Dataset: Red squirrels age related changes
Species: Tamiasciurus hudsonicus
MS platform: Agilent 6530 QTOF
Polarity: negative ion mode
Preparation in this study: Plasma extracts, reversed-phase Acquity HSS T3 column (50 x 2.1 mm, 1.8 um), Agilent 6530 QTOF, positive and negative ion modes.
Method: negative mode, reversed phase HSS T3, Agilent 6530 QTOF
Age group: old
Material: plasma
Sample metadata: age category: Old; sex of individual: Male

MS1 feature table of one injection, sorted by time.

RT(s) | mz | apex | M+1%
1195 | 179.055 | 1.8e3 | -
1196 | 527.287 | 1.1e4 | 34
1196 | 521.332 | 2.0e3 | 34
1198 | 621.365 | 8.7e3 | 43
1198 | 183.139 | 4.5e3 | 17
1198 | 241.179 | 1.7e3 | -
1198 | 483.244 | 4.7e3 | -
1198 | 359.207 | 3.4e3 | 24
1198 | 251.127 | 1.7e3 | -
1199 | 277.180 | 8.4e3 | 20
1199 | 271.191 | 7.1e3 | 16
1200 | 663.483 | 3.5e3 | 50
1201 | 611.291 | 3.2e3 | -
1201 | 164.926 | 1.7e3 | -
1201 | 100.934 | 9.8e3 | -
1201 | 827.554 | 3.1e3 | 48
1201 | 624.263 | 2.0e3 | 56
1202 | 528.342 | 8.0e3 | -
1202 | 604.204 | 4.0e3 | 41
1202 | 651.483 | 3.0e3 | 41
1202 | 542.332 | 2.4e3 | 38
1202 | 642.178 | 1.9e3 | 38
1202 | 640.180 | 1.6e3 | 43
1203 | 110.976 | 1.7e3 | -
1204 | 611.375 | 2.0e3 | -
1204 | 717.494 | 1.9e3 | 46
1206 | 471.261 | 1.9e3 | 26
1206 | 305.137 | 1.7e3 | 30
1206 | 237.149 | 6.5e3 | 18
1207 | 523.262 | 1.7e3 | -
1207 | 371.207 | 2.2e3 | -
1207 | 163.897 | 1.9e3 | -
1207 | 395.210 | 1.8e3 | 27
1209 | 242.949 | 2.0e3 | -
1209 | 597.291 | 7.4e3 | 36
1210 | 288.620 | 4.9e3 | -
1210 | 144.923 | 4.3e3 | -
1210 | 205.840 | 2.2e3 | -
1210 | 207.836 | 2.1e3 | -
1211 | 619.345 | 2.2e3 | 50
